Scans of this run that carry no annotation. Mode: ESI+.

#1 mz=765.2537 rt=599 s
[184.893,0.10],[519.260,1.00],[520.265,0.31],[553.268,0.10],[619.140,0.13],[679.473,0.14],[683.252,0.14],[684.271,0.16],[685.461,0.14],[686.452,0.17]

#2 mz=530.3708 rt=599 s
[102.067,0.68],[104.996,0.80],[114.099,0.71],[144.075,0.92],[149.134,0.73],[177.121,1.00],[186.992,0.71],[242.872,0.76],[377.202,0.69],[467.067,0.75]

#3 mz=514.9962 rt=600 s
[104.990,0.42],[180.211,0.17],[184.890,0.44],[186.997,1.00],[205.023,0.16],[266.882,0.22],[269.002,0.24],[355.069,0.17],[361.203,0.18],[513.387,0.18]

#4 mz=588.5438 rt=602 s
[162.897,0.88],[184.892,0.85],[197.976,0.74],[291.202,0.74],[310.316,1.00],[346.901,0.81],[353.356,0.83],[366.842,0.75],[519.253,0.96],[586.536,1.00]

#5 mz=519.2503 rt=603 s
[104.992,0.35],[174.134,0.29],[184.893,0.48],[186.997,0.39],[307.111,0.58],[357.137,0.30],[361.199,0.31],[363.174,1.00],[473.299,0.32],[517.375,0.33]

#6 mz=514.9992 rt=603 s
[104.994,0.60],[184.894,0.63],[186.897,0.25],[186.997,1.00],[267.887,0.41],[268.999,0.60],[291.895,0.39],[389.901,0.28],[430.097,0.25],[513.404,0.49]

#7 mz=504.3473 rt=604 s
[186.995,0.11],[235.055,0.13],[237.063,0.11],[240.167,0.08],[291.116,0.41],[347.178,1.00],[348.178,0.16],[349.191,0.12],[403.241,0.32],[404.240,0.11]

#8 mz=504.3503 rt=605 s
[235.052,0.26],[236.057,0.15],[291.115,0.61],[292.121,0.17],[347.177,1.00],[348.183,0.37],[403.244,0.26],[404.241,0.16],[459.297,0.13],[460.310,0.12]

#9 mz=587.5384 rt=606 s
[130.161,0.10],[133.077,0.16],[241.216,0.10],[282.278,0.12],[283.296,0.11],[446.701,0.09],[519.264,0.27],[526.899,0.11],[585.525,0.24],[587.544,1.00]

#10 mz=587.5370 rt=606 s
[177.112,0.50],[266.875,0.46],[282.305,0.66],[283.286,0.71],[291.887,0.51],[343.231,0.51],[376.903,0.52],[519.254,0.66],[585.087,0.47],[585.531,1.00]

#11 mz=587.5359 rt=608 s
[133.085,0.47],[268.942,0.39],[299.313,0.52],[310.321,0.41],[332.217,0.41],[333.938,0.41],[366.826,0.66],[519.263,0.81],[537.289,0.43],[585.533,1.00]

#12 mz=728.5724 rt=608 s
[95.081,0.05],[133.087,0.13],[171.140,0.05],[185.893,0.05],[385.365,0.05],[685.434,1.00],[686.443,0.49],[687.441,0.19],[711.552,0.05],[712.556,0.05]

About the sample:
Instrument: impact
Preparation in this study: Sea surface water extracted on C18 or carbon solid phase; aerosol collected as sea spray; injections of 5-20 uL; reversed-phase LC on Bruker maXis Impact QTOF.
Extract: C18 solid-phase filter
Material: sea surface water
Method: injection 20 uL
Data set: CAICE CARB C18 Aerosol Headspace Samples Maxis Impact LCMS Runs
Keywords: CAICE
